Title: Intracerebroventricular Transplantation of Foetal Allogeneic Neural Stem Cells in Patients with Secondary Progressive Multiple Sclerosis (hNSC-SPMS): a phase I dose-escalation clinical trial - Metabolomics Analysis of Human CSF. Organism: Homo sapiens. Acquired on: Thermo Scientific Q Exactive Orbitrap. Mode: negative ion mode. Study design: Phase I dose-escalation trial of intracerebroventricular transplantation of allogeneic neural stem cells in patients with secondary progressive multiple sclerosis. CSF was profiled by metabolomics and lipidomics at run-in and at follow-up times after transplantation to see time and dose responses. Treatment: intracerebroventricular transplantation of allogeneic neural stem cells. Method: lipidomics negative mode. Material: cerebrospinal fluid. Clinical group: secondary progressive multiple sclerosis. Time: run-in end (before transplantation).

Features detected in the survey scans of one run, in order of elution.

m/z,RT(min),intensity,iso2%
859.0917,2.98,3.9e4,-
282.7698,2.98,3.7e4,-
224.1288,2.98,2.6e4,-
685.1156,2.99,8.9e4,-
613.0767,2.99,5.2e4,-
687.1151,2.99,4.4e4,-
221.1293,2.99,3.7e4,-
433.0674,2.99,3.3e4,-
157.0610,2.99,2.7e4,-
204.1139,2.99,2.6e4,-
390.2979,2.99,2.6e4,-
143.1066,2.99,2.3e4,-
154.0864,2.99,9.5e4,-
425.2767,2.99,7.0e4,-
641.1072,2.99,5.3e4,-
734.0653,2.99,5.0e4,-
168.1022,2.99,4.5e4,-
209.1291,2.99,4.4e4,-
201.9354,2.99,3.8e4,-
286.1665,2.99,3.5e4,-
358.0139,2.99,3.0e4,-
193.0978,2.99,2.9e4,-
283.7626,3.00,4.8e4,-
178.0979,3.00,4.7e4,-
190.0980,3.00,3.5e4,-
403.3070,3.00,2.9e4,-
433.0116,3.00,2.8e4,-
214.1444,3.00,2.7e4,-
192.1139,3.00,2.2e4,-
573.1095,3.01,5.7e4,-
222.1246,3.01,4.4e4,-
161.0447,3.01,2.5e4,-
571.1120,3.02,9.0e4,-
565.0175,3.02,3.3e4,-
225.1243,3.02,3.1e4,-
598.1305,3.02,2.4e4,-
551.1114,3.03,1.1e5,-
274.9721,3.03,7.8e4,-
539.0930,3.03,7.3e4,-
479.0721,3.03,7.2e4,-
823.1163,3.03,6.6e4,-
710.1652,3.03,6.5e4,-
306.9612,3.03,5.8e4,-
572.1122,3.03,5.5e4,-
453.0377,3.03,5.4e4,-
305.9638,3.03,5.1e4,-
164.0821,3.03,4.6e4,-
681.1499,3.03,4.4e4,-
895.4052,3.03,4.2e4,-
159.9747,3.03,4.1e4,-
1147.2755,3.03,3.9e4,-
376.0428,3.03,3.9e4,-
163.0607,3.03,3.6e4,-
1149.2740,3.03,3.6e4,-
563.1308,3.03,3.4e4,-
317.0189,3.03,3.4e4,-
713.0562,3.03,2.7e4,-
175.0869,3.03,1.8e4,-
403.0926,3.04,1.0e5,-
589.0704,3.04,9.1e4,-
520.8349,3.04,6.6e4,-
389.0588,3.04,6.0e4,-
232.9244,3.04,5.8e4,-
725.1259,3.04,4.9e4,-
693.1242,3.04,4.6e4,-
389.0954,3.04,4.3e4,-
699.1490,3.04,3.9e4,-
857.0936,3.04,3.9e4,-
283.0861,3.04,3.6e4,-
139.0866,3.04,3.3e4,-
505.1067,3.04,2.7e4,-
803.1067,3.05,1.1e5,-
226.0292,3.05,5.3e4,-
659.1375,3.05,3.6e4,-
806.1042,3.05,3.2e4,-
574.1110,3.05,2.8e4,-
754.1030,3.05,2.7e4,-
641.0153,3.05,2.3e4,-
207.0874,3.05,1.9e4,-
831.0839,3.06,6.1e4,49
207.1135,3.06,3.8e4,-
717.1055,3.06,3.8e4,-
584.0492,3.06,3.7e4,-
168.0364,3.06,3.4e4,-
824.1156,3.06,2.6e4,-
1209.2407,3.06,2.2e4,-
657.0676,3.06,2.1e4,-
737.0941,3.07,7.1e4,-
822.1183,3.07,5.1e4,-
491.9988,3.07,4.2e4,-
1345.2063,3.07,3.3e4,-
686.1715,3.07,2.8e4,-
231.1432,3.07,1.8e4,-
683.1735,3.08,1.1e5,-
755.1327,3.08,8.0e4,-
163.0868,3.08,4.7e4,-
749.1684,3.08,3.4e4,-
297.2800,3.08,3.3e4,-
214.1447,3.08,2.3e4,-
205.0978,3.08,1.5e4,-
224.1405,3.09,2.8e4,-
179.0819,3.09,2.6e4,-
197.1291,3.10,3.2e4,-
757.1330,3.10,2.5e4,-
358.0141,3.10,2.4e4,-
411.3486,3.10,2.3e4,-
224.1288,3.10,2.2e4,-
167.0898,3.10,1.9e4,-
265.1561,3.10,1.5e4,-
222.6845,3.11,1.9e4,-
210.1245,3.12,2.0e4,-
501.0881,3.12,1.5e4,-
898.1855,3.12,1.4e4,-
729.1423,3.12,7.4e4,57
196.1086,3.12,1.3e4,-
417.1925,3.12,1.2e4,-
507.0483,3.13,5.3e4,-
824.1470,3.13,4.5e4,-
668.1425,3.13,4.2e4,-
581.0691,3.13,1.3e4,-
685.1481,3.13,1.2e4,-
656.1596,3.13,1.2e4,-
242.1398,3.13,1.2e4,-
200.1733,3.13,1.1e4,-
173.0713,3.13,9.5e3,-
797.1271,3.14,5.9e4,-
667.1421,3.14,5.6e4,-
799.1258,3.14,5.3e4,35
749.1464,3.14,3.1e4,-
387.0616,3.14,2.5e4,-
164.0709,3.14,1.5e4,-
147.0554,3.14,1.2e4,-
721.1271,3.14,3.9e4,96
524.1123,3.14,2.5e4,-
750.1441,3.14,2.4e4,-
834.1913,3.14,2.3e4,-
661.1263,3.14,2.1e4,-
688.1139,3.14,1.6e4,-
284.1703,3.14,1.4e4,-
547.4227,3.14,1.1e4,-
625.1494,3.15,4.3e4,-
833.1911,3.15,2.3e4,-
915.6004,3.15,1.7e4,-
299.0509,3.15,1.6e4,-
688.1462,3.15,1.5e4,-
627.1475,3.15,1.5e4,-
445.3539,3.15,1.4e4,-
185.0926,3.15,1.2e4,-
565.0177,3.15,1.2e4,-
227.0289,3.15,1.2e4,-
727.1094,3.15,1.1e4,-
182.1180,3.15,1.0e4,-
793.1694,3.16,1.2e5,92
803.1977,3.16,7.3e4,-
804.1970,3.16,6.7e4,42
669.1752,3.16,2.8e4,-
449.0984,3.16,2.6e4,-
156.1021,3.16,1.5e4,-
205.1090,3.16,9.8e3,-
825.1472,3.17,3.4e4,-
580.0711,3.17,2.5e4,-
885.1138,3.17,1.3e4,-
337.3118,3.18,9.7e4,-
653.0880,3.18,5.3e4,-
798.1283,3.18,4.1e4,-
761.1501,3.18,1.8e4,-
762.1518,3.18,1.4e4,-
253.1559,3.18,1.3e4,-
425.3639,3.18,3.3e4,-
381.3740,3.18,1.4e4,-
459.3276,3.18,1.2e4,-
211.1336,3.19,1.2e4,-
647.1309,3.20,9.4e3,-
266.1513,3.21,1.2e4,-
803.1613,3.21,7.4e4,55
789.1462,3.21,3.0e4,-
790.1452,3.21,2.8e4,44
246.1250,3.21,9.4e3,-
174.0665,3.21,9.3e3,-
827.1735,3.22,1.4e4,-
460.0823,3.22,1.2e4,-
233.1547,3.22,1.1e4,-
327.1930,3.22,9.1e3,-
807.1359,3.23,6.5e4,32
858.0945,3.23,2.2e4,-
655.0892,3.23,2.1e4,-
749.1348,3.23,1.7e4,-
783.1135,3.23,1.6e4,-
824.1148,3.23,1.4e4,-
196.0975,3.23,1.3e4,-
235.1451,3.23,1.1e4,-
226.1196,3.23,9.4e3,-
806.1355,3.24,6.9e4,-
894.2064,3.24,5.4e4,59
780.1178,3.24,3.7e4,-
867.1883,3.24,3.4e4,-
868.1887,3.24,3.2e4,-
869.1880,3.24,3.1e4,-
877.2165,3.24,2.3e4,66
860.0922,3.24,1.8e4,-
